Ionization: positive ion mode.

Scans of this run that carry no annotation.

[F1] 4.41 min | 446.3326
# Mass | RA
446.3354 | 153
430.3400 | 181
429.3238 | 407
428.3206 | 1000
411.3388 | 197
349.8776 | 155
337.0282 | 148
314.3859 | 153
303.0705 | 168
300.9228 | 148
287.2337 | 146
273.2243 | 237
271.2110 | 407
268.0764 | 190
255.2111 | 201
254.0956 | 155
248.0693 | 148
246.0852 | 153
240.1005 | 217
161.1326 | 418
148.0788 | 168
122.1098 | 148

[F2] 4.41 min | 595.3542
# Mass | RA
595.3487 | 1000
593.3338 | 511
534.8516 | 243
507.4937 | 268
501.9852 | 229
481.0198 | 250
474.6986 | 264
471.2681 | 257
470.2697 | 641
469.8589 | 232
469.0439 | 229
451.2554 | 243
440.2721 | 229
432.6922 | 278
425.2692 | 581
414.4986 | 246
346.1908 | 366
300.1866 | 570
231.1409 | 384
201.0954 | 260
200.1077 | 229
111.0654 | 225

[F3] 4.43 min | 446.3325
# Mass | RA
430.3157 | 157
429.3263 | 310
428.3176 | 1000
427.2161 | 137
399.3600 | 133
382.2935 | 147
375.0477 | 139
359.0687 | 137
318.1025 | 153
313.3387 | 133
305.8521 | 169
301.3614 | 133
277.0526 | 137
273.2269 | 173
271.2066 | 428
257.0673 | 153
255.2147 | 173
250.1519 | 159
237.0664 | 151
227.0922 | 149
161.1385 | 184
156.1043 | 249

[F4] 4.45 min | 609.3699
# Mass | RA
609.3728 | 830
519.8116 | 160
489.7054 | 255
486.2617 | 300
485.2865 | 377
484.2842 | 1000
484.2273 | 160
455.1404 | 165
449.8951 | 175
443.6819 | 190
428.1792 | 170
387.1260 | 177
373.8307 | 162
359.2032 | 553
305.1911 | 175
303.1750 | 298
266.1768 | 175
189.0460 | 182
181.1048 | 160
180.1042 | 403
137.0303 | 160
135.0063 | 167

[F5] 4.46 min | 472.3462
# Mass | RA
424.2718 | 354
412.3304 | 619
401.3152 | 354
397.3858 | 354
387.1182 | 376
384.4094 | 354
361.9178 | 392
355.1424 | 397
347.1703 | 460
336.0133 | 381
334.1808 | 365
329.1573 | 751
312.0401 | 376
287.1414 | 1000
273.2265 | 810
186.9884 | 402
184.0797 | 386
147.1190 | 513
147.0838 | 587
135.0837 | 677
130.0645 | 349
107.0913 | 349

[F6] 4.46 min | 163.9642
# Mass | RA
158.9831 | 263
156.9650 | 307
154.9633 | 307
151.0296 | 278
149.1182 | 249
142.9887 | 722
135.9839 | 244
134.9400 | 390
133.9805 | 1000
128.9631 | 356
124.9750 | 912
118.9374 | 244
118.0622 | 273
116.9330 | 571
115.9686 | 976
108.0574 | 293
107.0499 | 595
106.9657 | 273
103.9573 | 239
99.0473 | 259
97.9605 | 361
88.9538 | 307

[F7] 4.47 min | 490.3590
# Mass | RA
474.1697 | 55
446.2301 | 51
444.3158 | 64
443.3221 | 145
413.3299 | 144
412.3246 | 206
395.3001 | 106
384.3054 | 45
383.3001 | 53
313.0745 | 56
274.2277 | 165
273.2256 | 1000
271.2085 | 85
255.2133 | 196
161.1337 | 155
161.0979 | 57
149.0973 | 112
147.0814 | 189
135.0822 | 234
123.0836 | 68
121.1035 | 60
107.0882 | 47

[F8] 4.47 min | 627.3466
# Mass | RA
547.7047 | 75
508.2095 | 76
484.2478 | 85
481.6660 | 75
427.2573 | 88
422.2410 | 91
415.1837 | 73
377.1628 | 86
369.3461 | 69
319.1667 | 104
294.2044 | 106
293.1886 | 360
292.1771 | 219
291.1742 | 1000
276.1820 | 89
275.1790 | 252
273.1636 | 155
184.0982 | 135
180.0988 | 70
168.1026 | 218
166.0902 | 121
150.0931 | 234

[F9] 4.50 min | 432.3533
# Mass | RA
432.3554 | 105
430.2791 | 49
416.3442 | 65
415.3472 | 167
414.3426 | 1000
412.3306 | 82
383.0692 | 48
373.0880 | 47
355.8817 | 49
348.8769 | 64
333.1339 | 47
324.0645 | 46
297.9095 | 48
297.1234 | 60
211.1309 | 47
206.0777 | 50
203.0548 | 49
161.1389 | 88
161.0614 | 46
140.1068 | 112
126.0937 | 66
112.0776 | 178

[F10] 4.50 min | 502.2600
# Mass | RA
445.4989 | 73
399.0976 | 73
398.1400 | 73
390.8510 | 90
383.3577 | 186
382.3506 | 386
377.4372 | 76
368.6885 | 78
365.2687 | 95
364.2880 | 73
347.1246 | 78
346.1548 | 129
345.1471 | 1000
330.1800 | 75
329.8943 | 74
327.1349 | 82
322.1077 | 78
317.1564 | 100
224.1298 | 81
130.0690 | 76
126.0893 | 71
107.0872 | 72

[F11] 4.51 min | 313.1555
# Mass | RA
260.0594 | 605
239.9371 | 597
223.0835 | 851
216.0404 | 579
211.1193 | 1000
210.1257 | 684
191.0406 | 614
187.1572 | 702
187.0783 | 579
182.0118 | 614
173.0550 | 631
165.0622 | 614
162.0867 | 579
161.0748 | 640
157.0389 | 719
153.0222 | 790
149.0648 | 746
147.0452 | 658
136.0071 | 597
135.1138 | 982
124.9944 | 570
108.0574 | 640

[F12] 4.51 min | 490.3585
# Mass | RA
488.3487 | 758
443.3286 | 553
429.3250 | 497
428.3200 | 1000
427.6770 | 441
415.1715 | 634
413.1424 | 429
412.3162 | 453
410.3106 | 416
381.2773 | 422
347.0690 | 410
343.0578 | 404
331.1680 | 404
307.0715 | 422
303.0047 | 410
273.2190 | 764
218.1958 | 447
212.0428 | 416
210.1142 | 410
180.1042 | 621
164.1226 | 435
143.0844 | 410

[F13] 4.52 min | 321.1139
# Mass | RA
314.9392 | 1000
311.1443 | 517
310.9372 | 558
296.9173 | 758
269.9224 | 517
259.8958 | 542
240.1098 | 517
233.8995 | 525
224.0673 | 592
206.0320 | 508
204.0770 | 525
199.1151 | 533
187.9694 | 500
180.1025 | 533
177.9164 | 558
173.0288 | 492
167.0704 | 617
162.0943 | 517
136.0721 | 500
135.0410 | 542
117.0685 | 492
108.0801 | 575

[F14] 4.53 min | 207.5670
# Mass | RA
201.9446 | 451
199.0135 | 418
193.9592 | 431
187.0473 | 425
186.9656 | 516
184.9709 | 458
182.9716 | 458
178.0465 | 418
170.9643 | 471
164.9702 | 458
164.0487 | 484
160.0459 | 477
159.0956 | 405
158.9723 | 614
156.9747 | 765
155.0476 | 484
152.0660 | 484
145.0672 | 863
135.1196 | 405
135.0141 | 405
133.0669 | 974
107.0503 | 1000

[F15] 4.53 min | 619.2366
# Mass | RA
600.2144 | 325
524.0718 | 330
520.2927 | 320
518.3969 | 325
482.2034 | 385
477.5647 | 385
455.1107 | 315
451.2342 | 375
438.2239 | 365
430.7817 | 320
425.8022 | 340
424.4604 | 340
396.0856 | 340
391.2170 | 315
329.1682 | 380
322.1247 | 610
321.1121 | 1000
311.1302 | 340
303.3755 | 370
292.1564 | 350
268.0243 | 315
158.9626 | 325

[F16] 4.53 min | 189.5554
# Mass | RA
187.0031 | 427
186.9231 | 367
184.9881 | 387
178.0438 | 473
172.9922 | 360
163.9773 | 507
156.9765 | 347
149.1244 | 500
140.9674 | 360
134.9392 | 333
133.0685 | 860
131.0468 | 327
121.9680 | 440
119.0264 | 513
116.9364 | 467
115.0541 | 447
114.9175 | 347
110.0713 | 360
110.0087 | 340
108.9820 | 320
108.9072 | 327
107.0501 | 1000

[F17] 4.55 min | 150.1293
# Mass | RA
150.1284 | 146
136.1098 | 92
135.1055 | 928
134.9439 | 69
134.0980 | 1000
133.0854 | 108
132.0786 | 95
128.9592 | 92
124.0173 | 65
122.0944 | 80
121.0871 | 143
120.9470 | 77
120.0839 | 174
119.0698 | 84
118.0795 | 97
117.0566 | 41
116.9342 | 52
106.0681 | 98
94.0686 | 74

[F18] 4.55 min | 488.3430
# Mass | RA
472.3437 | 326
470.3319 | 342
431.3564 | 221
430.3367 | 445
429.3275 | 206
428.3189 | 1000
412.3074 | 201
411.3332 | 213
410.3194 | 257
383.2997 | 337
381.2836 | 378
365.1622 | 206
351.3682 | 185
337.8581 | 188
322.0613 | 206
295.9009 | 360
271.2071 | 527
179.1101 | 291
170.0858 | 198
159.1200 | 242
157.1013 | 262
130.0667 | 306

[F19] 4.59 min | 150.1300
# Mass | RA
150.1318 | 203
142.0185 | 59
136.1067 | 120
135.1059 | 1000
134.9416 | 62
134.0976 | 618
132.0832 | 75
126.9982 | 91
122.0966 | 62
121.0922 | 77
120.0814 | 274
118.0643 | 72
107.0749 | 76
106.0658 | 82
91.0531 | 63
90.9809 | 56

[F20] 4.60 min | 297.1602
# Mass | RA
252.1325 | 611
250.9363 | 629
244.0609 | 667
240.1363 | 731
232.0542 | 769
223.0229 | 611
222.9277 | 657
212.9218 | 722
206.8904 | 621
205.0760 | 629
204.0827 | 593
195.8736 | 629
179.9823 | 574
176.9419 | 1000
176.9011 | 667
158.0531 | 574
155.0872 | 574
148.0799 | 787
147.1200 | 593
129.0315 | 759
128.9027 | 583
121.9911 | 657

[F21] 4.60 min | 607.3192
# Mass | RA
590.3149 | 447
589.3068 | 494
567.0574 | 429
545.2622 | 400
511.2622 | 506
488.6534 | 371
486.2573 | 712
481.2095 | 365
476.9865 | 418
465.2273 | 794
464.2155 | 1000
463.6503 | 376
462.2134 | 482
440.2520 | 388
364.6718 | 371
328.0931 | 382
321.1690 | 418
303.1722 | 535
289.1616 | 429
272.0961 | 394
268.1057 | 400
168.1038 | 418

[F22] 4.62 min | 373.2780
# Mass | RA
335.3242 | 611
320.8944 | 558
297.9061 | 584
295.1132 | 575
294.8739 | 655
274.9218 | 558
229.1603 | 664
225.0753 | 558
224.0613 | 558
222.0464 | 575
215.1141 | 575
213.1639 | 805
184.0986 | 549
161.0622 | 628
159.1157 | 593
157.1037 | 1000
145.1025 | 540
141.0666 | 584
136.0814 | 602
135.1173 | 858
119.0872 | 575
107.0872 | 664

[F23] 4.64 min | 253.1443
# Mass | RA
242.7754 | 409
234.9503 | 817
216.9396 | 1000
212.0660 | 417
211.0702 | 565
205.1018 | 443
203.9463 | 452
201.0152 | 557
200.9270 | 417
195.9182 | 426
193.0456 | 452
182.8963 | 756
176.9001 | 635
175.0926 | 487
165.8994 | 409
164.9256 | 478
162.0310 | 426
154.0875 | 591
147.0548 | 539
138.0947 | 426
135.9375 | 417
121.0608 | 391

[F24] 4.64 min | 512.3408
# Mass | RA
492.2764 | 152
480.1996 | 146
455.5439 | 161
453.3268 | 301
452.3233 | 480
432.3591 | 144
431.3411 | 370
430.3375 | 1000
396.9377 | 146
395.0586 | 141
390.0933 | 139
369.0516 | 148
355.1499 | 186
349.1744 | 141
344.1535 | 150
334.0644 | 146
288.9337 | 144
286.0789 | 148
263.0463 | 146
258.0350 | 150
225.1649 | 146
223.0734 | 175

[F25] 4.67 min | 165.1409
# Mass | RA
156.9790 | 219
156.9591 | 158
148.1138 | 146
142.9901 | 453
140.9532 | 170
138.9543 | 182
135.1034 | 211
135.0109 | 223
134.9809 | 267
134.0898 | 166
133.9809 | 1000
133.9608 | 227
132.9997 | 259
124.9810 | 227
124.0084 | 227
116.9705 | 320
108.0843 | 154
106.9744 | 340
106.0743 | 223
105.0335 | 271
97.9589 | 267
88.9542 | 433

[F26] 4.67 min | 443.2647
# Mass | RA
406.3744 | 416
380.7211 | 751
378.0870 | 423
373.1346 | 584
364.9036 | 416
354.9474 | 423
351.8720 | 470
350.0563 | 443
347.9817 | 497
344.1738 | 416
343.1738 | 490
334.7049 | 456
329.1870 | 557
325.6643 | 503
320.1320 | 416
318.7874 | 463
317.1563 | 477
271.9156 | 483
265.1971 | 416
218.1047 | 423
193.1258 | 423
126.0936 | 1000

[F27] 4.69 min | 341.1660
# Mass | RA
338.9198 | 161
336.2067 | 144
309.9028 | 146
300.9331 | 146
292.1394 | 144
279.0915 | 159
277.1122 | 144
267.1420 | 144
261.1293 | 141
259.0494 | 148
258.0686 | 215
256.1523 | 141
246.7233 | 170
244.1200 | 157
241.0376 | 155
240.0568 | 561
231.0501 | 173
226.1128 | 164
223.0567 | 155
222.0461 | 224
210.1163 | 1000
144.1132 | 173

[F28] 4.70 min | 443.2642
# Mass | RA
441.2990 | 737
441.2298 | 385
425.3014 | 417
424.2677 | 410
409.2238 | 417
403.2152 | 423
397.0883 | 436
385.6903 | 404
382.1418 | 417
362.7247 | 487
362.3837 | 397
358.1755 | 410
355.9192 | 423
353.3669 | 404
343.1843 | 474
291.1844 | 423
269.1038 | 442
267.1843 | 385
179.0730 | 385
168.1087 | 660
167.0292 | 429
126.0934 | 1000

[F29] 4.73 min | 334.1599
# Mass | RA
332.1369 | 296
331.1414 | 820
313.1252 | 728
308.9129 | 304
304.1456 | 768
303.1567 | 456
298.1569 | 376
287.1402 | 296
275.1755 | 824
274.9102 | 364
272.8517 | 320
257.1439 | 276
254.0987 | 264
253.1353 | 340
251.9240 | 296
241.0940 | 444
235.1490 | 288
233.1710 | 276
214.0617 | 276
211.0846 | 336
155.0327 | 292
150.0919 | 1000

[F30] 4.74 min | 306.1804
# Mass | RA
276.1809 | 282
275.1857 | 161
263.9023 | 251
262.9254 | 106
248.8756 | 106
243.1725 | 113
239.8754 | 125
233.1667 | 143
223.0795 | 108
220.0311 | 106
176.0736 | 105
168.1015 | 312
166.0866 | 106
156.0876 | 106
152.0733 | 106
151.0964 | 135
150.0936 | 1000
148.0795 | 194
140.0803 | 113
135.1011 | 110
126.0917 | 183
108.0777 | 101

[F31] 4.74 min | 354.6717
# Mass | RA
349.1504 | 681
347.1001 | 238
332.1395 | 241
331.1391 | 461
303.1201 | 217
296.1431 | 220
294.1496 | 204
286.1833 | 207
276.1741 | 229
275.1792 | 824
274.1262 | 285
273.1213 | 232
268.1399 | 211
258.0702 | 257
251.9177 | 251
234.1652 | 337
224.8903 | 241
220.9324 | 204
212.9229 | 285
150.0933 | 1000
130.0713 | 248
108.0822 | 356

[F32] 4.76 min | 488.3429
# Mass | RA
488.3482 | 377
470.3311 | 283
446.7305 | 269
443.3146 | 249
429.3300 | 896
428.3248 | 1000
411.3129 | 310
410.3067 | 593
381.2817 | 286
342.1075 | 246
326.6815 | 259
312.9140 | 330
294.1532 | 256
286.1597 | 242
273.8750 | 283
273.2222 | 835
271.2076 | 545
255.2156 | 310
204.0613 | 280
161.0986 | 266
158.1181 | 239
135.0822 | 525

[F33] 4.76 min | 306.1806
# Mass | RA
287.1638 | 232
287.1267 | 238
285.1338 | 232
254.1496 | 215
247.9722 | 211
243.0515 | 245
234.1698 | 285
233.1759 | 205
229.1392 | 413
214.8836 | 242
208.1456 | 255
207.0273 | 208
205.0106 | 218
204.1111 | 208
200.9467 | 245
192.9185 | 221
188.9244 | 205
175.1110 | 235
161.0193 | 218
150.0934 | 1000
149.0575 | 221
108.0805 | 211

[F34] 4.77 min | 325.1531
# Mass | RA
319.1321 | 456
310.8881 | 490
295.1473 | 443
289.0488 | 450
287.1185 | 645
287.0896 | 429
282.9043 | 470
282.7762 | 591
279.9287 | 477
274.1418 | 443
268.8982 | 510
262.9311 | 1000
254.8830 | 490
244.9204 | 530
241.1038 | 456
233.1361 | 429
228.1491 | 477
225.1380 | 456
223.1001 | 429
222.9337 | 450
212.9180 | 429
126.0919 | 436

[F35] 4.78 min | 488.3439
# Mass | RA
488.3456 | 339
470.3345 | 123
430.3280 | 94
429.3231 | 438
428.3197 | 1000
411.3093 | 141
410.3108 | 310
392.3081 | 122
383.2928 | 148
382.2873 | 203
381.2864 | 323
273.2232 | 157
272.2096 | 209
271.2097 | 565
204.0625 | 104
178.1209 | 100
165.0933 | 100
161.1335 | 105
138.0947 | 124
135.0815 | 99
121.0667 | 173
107.0858 | 100

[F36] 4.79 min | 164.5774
# Mass | RA
152.9596 | 246
149.1198 | 199
149.0891 | 221
145.9515 | 221
144.9674 | 232
144.0225 | 235
142.9887 | 380
140.0284 | 203
135.0891 | 268
133.9791 | 1000
126.0372 | 192
125.9767 | 221
124.9721 | 254
123.0109 | 203
121.0280 | 221
116.9317 | 232
115.9700 | 398
106.9629 | 286
104.0083 | 554
98.9997 | 239
98.9542 | 199
97.9602 | 254

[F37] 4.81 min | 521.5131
# Mass | RA
511.2082 | 578
507.5023 | 1000
504.2771 | 578
498.4963 | 621
466.2594 | 604
461.0006 | 517
451.4964 | 698
438.8482 | 586
435.1547 | 646
430.6537 | 629
425.8885 | 569
420.4762 | 561
417.0633 | 509
391.1147 | 561
390.0920 | 517
358.0851 | 569
319.1037 | 561
201.1685 | 612
195.0389 | 578
168.1061 | 629
126.0910 | 811
125.1012 | 655

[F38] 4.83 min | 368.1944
# Mass | RA
353.0751 | 190
333.1883 | 219
323.1801 | 209
306.9041 | 232
300.3603 | 257
265.7679 | 222
262.1708 | 296
252.9196 | 190
239.0193 | 212
234.8653 | 219
228.1882 | 248
222.9456 | 187
222.1410 | 238
221.9245 | 193
218.1135 | 206
191.0681 | 238
136.0860 | 267
133.1259 | 203
132.0123 | 1000
123.0948 | 257
123.0308 | 251
121.0652 | 203

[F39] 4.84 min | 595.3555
# Mass | RA
595.3514 | 455
567.0763 | 188
521.0783 | 206
487.6509 | 194
470.2758 | 1000
463.4189 | 203
459.5327 | 200
442.1964 | 188
439.2953 | 194
436.1267 | 215
411.6591 | 261
384.3079 | 206
383.3449 | 209
345.1679 | 259
343.1353 | 185
335.1966 | 191
299.1922 | 231
293.1845 | 271
265.0481 | 225
239.0870 | 188
180.1036 | 348
139.0458 | 185

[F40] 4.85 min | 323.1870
# Mass | RA
303.0116 | 419
290.9127 | 465
282.2343 | 434
281.9034 | 450
269.9293 | 1000
268.9145 | 496
263.0786 | 442
233.9360 | 620
231.9464 | 488
231.1106 | 434
230.9292 | 922
227.1582 | 434
223.0645 | 411
217.1065 | 550
214.9274 | 488
209.0568 | 457
197.0843 | 395
188.0622 | 395
168.0029 | 395
161.1329 | 496
145.1040 | 527
69.9063 | 542

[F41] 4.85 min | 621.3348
# Mass | RA
591.3127 | 145
590.3141 | 121
589.3049 | 629
587.3028 | 121
519.5439 | 126
495.8152 | 117
466.2339 | 338
465.2300 | 1000
464.2196 | 326
463.2163 | 134
457.2762 | 112
447.2312 | 107
441.5089 | 109
440.9612 | 216
432.1956 | 111
421.2343 | 168
336.1300 | 111
332.8433 | 122
301.1613 | 228
270.1169 | 109
244.9727 | 122
149.0623 | 105

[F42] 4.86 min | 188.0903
# Mass | RA
180.9582 | 395
176.9673 | 415
173.1309 | 250
172.0459 | 276
170.0936 | 329
168.9897 | 257
159.0329 | 290
152.9551 | 447
151.9310 | 322
150.1212 | 421
149.1204 | 1000
147.0090 | 368
137.0745 | 388
136.9534 | 415
135.9784 | 434
133.9815 | 408
128.9027 | 342
116.9317 | 441
108.9592 | 395
103.9574 | 342
100.9878 | 276
97.9806 | 290

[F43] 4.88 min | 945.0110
# Mass | RA
844.8087 | 605
811.0588 | 789
805.1750 | 724
776.2215 | 1000
744.9654 | 881
735.3818 | 684
649.1708 | 829
545.1832 | 605
538.5815 | 776
525.1796 | 671
455.2254 | 644
435.2377 | 618
427.1791 | 644
414.2157 | 618
383.1345 | 710
346.0501 | 710
293.1910 | 750
280.1319 | 684
270.1365 | 947
263.1496 | 671
173.0943 | 698
169.0415 | 724

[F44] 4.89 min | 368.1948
# Mass | RA
336.8712 | 153
331.1607 | 147
322.1812 | 172
310.1691 | 300
299.9068 | 141
274.3429 | 139
262.1628 | 197
227.0382 | 145
201.1084 | 145
189.0734 | 139
187.1509 | 145
159.1164 | 197
145.1040 | 228
139.0106 | 149
132.0125 | 1000
125.0545 | 139
120.0892 | 213
119.0866 | 220
116.0768 | 215
114.0572 | 277
105.0715 | 197
98.0161 | 145

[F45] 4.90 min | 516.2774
# Mass | RA
485.2472 | 272
484.2497 | 556
469.2275 | 153
431.2155 | 121
419.1102 | 121
415.1228 | 131
383.8633 | 151
382.7528 | 125
379.3109 | 185
378.1141 | 127
360.2034 | 131
360.1773 | 358
359.1671 | 586
346.1525 | 366
345.1479 | 1000
344.6839 | 129
287.1405 | 140
279.0769 | 125
231.1137 | 138
180.1025 | 125
163.1527 | 160
152.1062 | 319

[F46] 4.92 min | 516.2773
# Mass | RA
484.2506 | 735
464.3919 | 337
448.5074 | 486
439.2397 | 508
434.8185 | 348
389.1772 | 585
385.2566 | 343
371.0999 | 392
360.1663 | 619
359.1656 | 873
348.1673 | 337
347.1549 | 359
346.1517 | 713
345.1463 | 1000
294.0542 | 332
276.1423 | 354
248.0756 | 376
196.0982 | 420
152.1102 | 381
126.0948 | 365
121.0674 | 376
104.9846 | 337

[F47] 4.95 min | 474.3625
# Mass | RA
456.3531 | 302
446.3141 | 316
439.1869 | 307
415.3489 | 462
414.3417 | 1000
396.3260 | 427
383.4734 | 307
382.9008 | 320
381.0571 | 320
379.3458 | 298
374.3273 | 355
313.0745 | 333
274.0891 | 307
273.2265 | 613
269.9337 | 413
258.1469 | 289
250.1794 | 373
222.1173 | 289
197.9682 | 324
180.1033 | 355
163.1106 | 524
109.1150 | 311

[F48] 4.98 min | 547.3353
# Mass | RA
547.3350 | 231
545.3490 | 40
424.2531 | 73
423.2518 | 283
422.2492 | 1000
255.1518 | 241

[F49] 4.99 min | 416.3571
# Mass | RA
416.3571 | 1000
401.1158 | 74
399.3452 | 114
398.3526 | 93
354.2391 | 69
347.8888 | 70
338.8539 | 68
325.9157 | 65
305.1216 | 65
297.9164 | 68
273.2235 | 158
266.1151 | 65
255.2155 | 134
252.9105 | 65
242.0875 | 65
184.1149 | 104
162.1373 | 65
161.1347 | 173
149.1328 | 79
126.0915 | 111
114.1146 | 71
114.0955 | 90

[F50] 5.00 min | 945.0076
# Mass | RA
944.9995 | 1000
927.8235 | 465
923.4822 | 535
870.0883 | 614
861.6379 | 495
857.3320 | 475
848.3641 | 515
780.6914 | 505
779.4518 | 465
758.3824 | 465
749.7314 | 515
700.4306 | 663
653.2133 | 634
638.1738 | 505
636.2848 | 495
634.3134 | 544
523.1974 | 485
390.2099 | 594
372.0474 | 535
285.0128 | 505
197.1346 | 535
160.0887 | 535

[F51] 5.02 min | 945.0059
# Mass | RA
945.0181 | 1000
900.4880 | 333
852.2756 | 436
833.0955 | 423
814.1166 | 320
801.1254 | 353
753.6108 | 378
725.1528 | 327
663.9078 | 372
603.0847 | 340
598.3922 | 365
579.2209 | 378
545.3412 | 353
458.3048 | 327
429.2094 | 314
416.1778 | 320
344.2310 | 397
323.0692 | 327
278.1103 | 346
226.1275 | 333
210.1084 | 340
173.1074 | 333

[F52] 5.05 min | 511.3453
# Mass | RA
509.3292 | 587
509.2897 | 596
469.3198 | 816
402.2566 | 624
401.0880 | 560
399.1970 | 560
391.1501 | 624
379.1055 | 596
376.9232 | 569
373.1807 | 697
365.1165 | 615
360.8207 | 605
350.1047 | 679
330.0606 | 560
315.1273 | 1000
304.1247 | 651
282.1374 | 615
267.1551 | 807
265.1647 | 550
253.1321 | 550
165.0900 | 670
128.0703 | 578

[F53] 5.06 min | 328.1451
# Mass | RA
328.1490 | 99
298.1349 | 1000
277.1354 | 111
275.1973 | 100
275.1330 | 187
271.9221 | 106
268.1262 | 642
262.9447 | 109
262.1304 | 102
258.9181 | 106
250.0701 | 94
246.1203 | 165
242.1959 | 94
238.1148 | 270
231.1288 | 103
230.1133 | 94
226.9093 | 96
225.0843 | 94
215.1462 | 97
212.9189 | 93
188.1168 | 93
144.0010 | 166

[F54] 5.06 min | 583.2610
# Mass | RA
583.2589 | 1000
581.3243 | 136
566.2501 | 111
565.2390 | 116
541.3345 | 146
540.2687 | 94
538.2634 | 130
532.0201 | 96
523.2395 | 94
506.2794 | 109
490.8247 | 101
357.0991 | 101
338.8941 | 94
337.1488 | 96
324.0465 | 101
298.1309 | 210
297.1273 | 797
283.1129 | 166
277.1519 | 94
255.1468 | 98
253.1448 | 112
204.0543 | 98

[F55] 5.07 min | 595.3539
# Mass | RA
595.3618 | 1000
581.2993 | 439
575.2857 | 446
556.8059 | 446
546.5316 | 489
542.5145 | 432
537.1968 | 453
530.3184 | 489
521.5463 | 511
508.8979 | 468
504.8609 | 468
494.1991 | 489
480.4787 | 460
473.1778 | 439
451.1454 | 432
444.1725 | 439
425.3014 | 511
413.1909 | 468
354.1904 | 432
263.0205 | 460
181.1028 | 532
126.0893 | 503

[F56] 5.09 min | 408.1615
# Mass | RA
366.1555 | 80
357.8592 | 110
338.1618 | 64
310.0903 | 65
309.0937 | 91
300.0017 | 60
291.0787 | 199
282.0959 | 85
281.0929 | 202
275.2105 | 75
273.0259 | 65
264.0863 | 387
263.0847 | 1000
247.0892 | 61
246.1235 | 75
243.0949 | 62
210.9083 | 69
200.0936 | 65
189.1309 | 78
150.0943 | 69
147.1176 | 71
126.0920 | 65

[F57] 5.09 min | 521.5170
# Mass | RA
519.3245 | 843
518.1658 | 602
517.2330 | 556
507.5063 | 621
498.4929 | 676
482.1073 | 639
473.1172 | 537
452.2451 | 528
431.2238 | 546
426.8542 | 639
418.4504 | 639
386.4681 | 759
358.0663 | 621
326.0631 | 537
303.1745 | 1000
293.2357 | 629
275.2039 | 546
264.1190 | 565
223.0793 | 537
158.0606 | 565
111.1199 | 528
109.0651 | 565

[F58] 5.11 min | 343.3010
# Mass | RA
341.0371 | 466
329.9016 | 432
309.8818 | 547
287.1267 | 487
274.2077 | 493
271.9057 | 426
260.9138 | 432
255.0991 | 432
241.2367 | 602
240.2357 | 1000
237.0480 | 446
226.9333 | 554
206.9758 | 487
188.9147 | 446
182.8936 | 500
182.1085 | 466
175.0873 | 426
165.1543 | 459
165.0571 | 439
137.0582 | 453
134.9531 | 419
128.9637 | 426

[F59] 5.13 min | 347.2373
# Mass | RA
347.2384 | 788
330.2158 | 322
329.2368 | 257
287.2189 | 685
252.1420 | 343
245.0724 | 247
242.1925 | 473
236.1878 | 243
230.1878 | 274
221.0963 | 1000
219.0796 | 493
218.0859 | 517
217.0757 | 322
175.0855 | 771
161.0739 | 346
158.0977 | 267
158.0624 | 250
156.0876 | 247
149.0740 | 531
132.0466 | 312
131.0723 | 322
123.0588 | 394

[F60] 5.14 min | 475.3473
# Mass | RA
475.3516 | 792
473.3314 | 770
412.3199 | 475
391.0832 | 583
381.8656 | 540
374.6816 | 475
363.9083 | 475
354.3140 | 460
354.2091 | 655
337.9093 | 460
335.1711 | 460
273.2223 | 1000
259.9696 | 511
255.2199 | 482
254.1083 | 511
190.1723 | 446
167.1270 | 439
163.1628 | 496
163.1196 | 460
161.1332 | 439
153.1010 | 482
135.1196 | 489
